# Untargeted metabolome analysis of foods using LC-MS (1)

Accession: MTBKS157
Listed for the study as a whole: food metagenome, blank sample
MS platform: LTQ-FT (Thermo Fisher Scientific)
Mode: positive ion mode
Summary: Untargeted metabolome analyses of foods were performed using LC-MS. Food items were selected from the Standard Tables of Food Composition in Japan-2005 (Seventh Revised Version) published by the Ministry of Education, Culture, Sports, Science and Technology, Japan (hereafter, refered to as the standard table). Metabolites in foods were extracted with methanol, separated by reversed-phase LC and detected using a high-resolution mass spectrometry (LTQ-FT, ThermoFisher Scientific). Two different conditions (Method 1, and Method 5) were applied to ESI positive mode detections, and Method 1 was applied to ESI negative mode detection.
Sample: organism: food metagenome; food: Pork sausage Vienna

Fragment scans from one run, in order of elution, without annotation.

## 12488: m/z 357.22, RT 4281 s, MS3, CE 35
top (above 70% of base peak): 339.3397. high (30-70%): 184.9655, 237.3494, 314.8960. mid (10-30%): 255.2745, 304.8497. low (below 10%): 145.0262.

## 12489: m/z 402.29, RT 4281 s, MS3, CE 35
top (above 70% of base peak): 387.1841. high (30-70%): 374.3029, 384.2713. mid (10-30%): 342.2176, 343.2977, 344.4241, 357.5565, 358.2694, 366.2893, 385.3481. low (below 10%): 359.8966, 372.1543, 375.2900, 388.2144.

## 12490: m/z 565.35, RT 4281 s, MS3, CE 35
top (above 70% of base peak): 341.4572. high (30-70%): 547.3846. mid (10-30%): 491.4415, 505.0972, 506.4816, 517.9532, 521.2665, 548.4393. low (below 10%): 385.2093, 402.4530, 463.5070, 488.2347, 492.5432, 551.3641.

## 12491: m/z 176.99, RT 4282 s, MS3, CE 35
top (above 70% of base peak): 120.8928, 145.9641. mid (10-30%): 116.9506, 145.0359, 149.0586, 159.1702, 162.1431.

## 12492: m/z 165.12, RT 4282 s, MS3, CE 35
top (above 70% of base peak): 150.0392. high (30-70%): 105.1141. mid (10-30%): 104.2137, 132.1329.

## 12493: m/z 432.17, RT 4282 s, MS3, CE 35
top (above 70% of base peak): 414.3769.

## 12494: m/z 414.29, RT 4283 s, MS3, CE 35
top (above 70% of base peak): 339.2960. high (30-70%): 321.3475. mid (10-30%): 396.3487. low (below 10%): 203.1624, 278.2227, 297.6367, 318.4931.

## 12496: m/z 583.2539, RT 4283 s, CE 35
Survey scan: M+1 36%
top (above 70% of base peak): 402.2606. high (30-70%): 565.3283. mid (10-30%): 297.1878, 304.2704, 341.3878, 374.2866, 403.3424, 510.3431, 511.3540, 539.4714, 555.3951, 566.4194, 568.3901. low (below 10%): 280.1843.

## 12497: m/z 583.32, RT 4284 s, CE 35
top (above 70% of base peak): 402.2273. high (30-70%): 565.2811. mid (10-30%): 304.2886, 403.2288, 539.4120, 555.4798, 566.3284, 568.2866. low (below 10%): 280.1411, 341.3320, 510.2878, 511.4288, 521.3238, 556.4977.

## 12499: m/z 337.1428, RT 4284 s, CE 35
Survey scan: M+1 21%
top (above 70% of base peak): 177.0987. high (30-70%): 160.9574, 165.1436. mid (10-30%): 149.0092, 151.0046, 199.1873, 306.2065, 307.2135, 319.2261. low (below 10%): 185.2242, 215.0645, 279.0978, 305.1258, 322.2545.

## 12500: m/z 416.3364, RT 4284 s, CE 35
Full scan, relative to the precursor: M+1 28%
top (above 70% of base peak): 237.1827, 339.2083, 357.1607. high (30-70%): 144.9711, 219.2354, 340.2982, 358.1184. mid (10-30%): 149.0439, 156.9272, 238.2111, 255.1526, 283.2343, 304.2571, 399.2840.

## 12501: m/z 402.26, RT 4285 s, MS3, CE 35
top (above 70% of base peak): 387.3001. high (30-70%): 358.3721, 374.3353. mid (10-30%): 342.3371, 343.2456, 357.5565, 366.3058, 372.3233, 373.6676, 384.2678, 385.3188, 388.3073. low (below 10%): 356.2793, 375.2368.

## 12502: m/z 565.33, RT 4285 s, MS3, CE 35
top (above 70% of base peak): 341.3392. high (30-70%): 548.4504. mid (10-30%): 384.2372, 521.5036, 547.4099. low (below 10%): 369.1936, 492.3360, 507.3486, 509.4286, 510.4020, 519.1176, 522.6757, 523.6137, 550.4921.

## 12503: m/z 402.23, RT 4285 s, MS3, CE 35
top (above 70% of base peak): 374.3422, 387.2294. high (30-70%): 358.3139, 384.1843. mid (10-30%): 342.1724, 343.3385, 344.2153, 356.6213, 366.0583, 373.2740, 385.3569, 388.2182. low (below 10%): 359.2575, 360.2281.

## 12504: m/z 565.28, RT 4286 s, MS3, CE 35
top (above 70% of base peak): 341.3498. mid (10-30%): 492.4151, 547.4385, 548.3168. low (below 10%): 286.2043, 493.5087, 507.2990, 521.2203, 522.2147, 523.3334, 537.3496, 549.2700, 550.4222.

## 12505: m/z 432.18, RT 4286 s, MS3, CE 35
top (above 70% of base peak): 414.3138.

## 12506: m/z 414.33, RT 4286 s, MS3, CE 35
top (above 70% of base peak): 339.2695. high (30-70%): 321.3872. mid (10-30%): 396.3140. low (below 10%): 215.1928, 229.1432, 265.9929, 279.9633, 292.3667, 332.4010.

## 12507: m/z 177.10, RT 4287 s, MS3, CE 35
top (above 70% of base peak): 120.9555, 145.9601. high (30-70%): 145.0950, 149.0260. mid (10-30%): 147.1828, 162.1194. low (below 10%): 65.0575, 116.8347, 119.1153.

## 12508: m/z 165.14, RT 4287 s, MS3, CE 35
top (above 70% of base peak): 150.0342. high (30-70%): 102.9754, 135.0224.

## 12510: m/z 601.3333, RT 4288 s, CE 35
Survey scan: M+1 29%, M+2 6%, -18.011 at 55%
top (above 70% of base peak): 582.5695, 583.3057. high (30-70%): 437.0623, 488.4717, 565.0905. mid (10-30%): 275.0029, 390.4802, 491.5826, 563.1597, 565.8655, 586.1159. low (below 10%): 411.0189, 467.4346, 519.4988.

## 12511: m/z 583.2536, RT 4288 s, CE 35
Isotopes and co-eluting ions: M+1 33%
top (above 70% of base peak): 402.3135. high (30-70%): 565.3477. mid (10-30%): 304.2153, 403.2225, 511.4525, 539.5060, 555.4687, 567.4544, 568.4245. low (below 10%): 366.1264, 510.4308, 521.4489, 523.3051, 556.3676.

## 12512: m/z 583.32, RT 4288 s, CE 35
top (above 70% of base peak): 402.2758. high (30-70%): 565.2651. mid (10-30%): 304.2005, 341.3785, 403.2686, 539.4852, 555.3583, 566.3475. low (below 10%): 297.1776, 343.1950, 510.3864, 511.4595, 521.4321, 568.4209.

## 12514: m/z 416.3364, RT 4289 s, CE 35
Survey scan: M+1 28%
top (above 70% of base peak): 144.8846, 237.2219, 339.1984, 357.1327. high (30-70%): 219.2409, 255.2621, 340.2574, 358.2677. mid (10-30%): 157.0326, 167.1139, 238.2937, 256.1478, 283.1843, 399.2106.

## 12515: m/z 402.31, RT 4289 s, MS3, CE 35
top (above 70% of base peak): 374.2387, 387.2809. high (30-70%): 343.2471, 384.3006. mid (10-30%): 342.2791, 344.3125, 356.2477, 358.2932, 359.3149, 366.3614, 375.2628, 385.3376. low (below 10%): 372.2889, 388.3842.

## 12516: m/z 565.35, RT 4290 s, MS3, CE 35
top (above 70% of base peak): 341.4255. mid (10-30%): 521.3635, 537.3333, 547.4672, 548.3954. low (below 10%): 384.2894, 493.3337, 504.8750, 506.3459, 522.6308, 523.3762, 524.1226, 535.6960.

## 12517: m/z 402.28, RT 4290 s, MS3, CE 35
top (above 70% of base peak): 374.2773, 387.3183. high (30-70%): 342.1770, 343.1968, 358.3691, 384.1978. mid (10-30%): 344.2701, 357.6377, 359.4284, 366.3670, 373.0759, 375.2321, 385.3651, 388.2757.

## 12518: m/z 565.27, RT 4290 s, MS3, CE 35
top (above 70% of base peak): 341.3042. high (30-70%): 547.3815. mid (10-30%): 492.4421, 505.5765, 522.4110, 537.3403, 548.3841. low (below 10%): 342.4709, 384.3865, 477.2623, 503.6854, 521.3873, 538.4045, 551.4720.

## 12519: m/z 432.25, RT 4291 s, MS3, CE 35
top (above 70% of base peak): 414.3120. low (below 10%): 339.4233.

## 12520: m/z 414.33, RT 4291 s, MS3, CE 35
top (above 70% of base peak): 339.2606. high (30-70%): 321.2911, 396.2500. mid (10-30%): 303.8856. low (below 10%): 194.4875, 217.2546, 229.2721, 241.2758, 280.2652, 290.2303, 294.3201, 318.3668, 332.2879, 368.1069.

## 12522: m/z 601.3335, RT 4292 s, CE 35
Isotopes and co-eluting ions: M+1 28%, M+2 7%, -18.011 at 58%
top (above 70% of base peak): 583.3965. mid (10-30%): 241.2020, 242.1432, 268.9385, 316.8539, 317.6783, 360.3622, 368.3982, 460.0547, 464.8591, 552.4653, 557.3831, 566.3539, 582.4747.
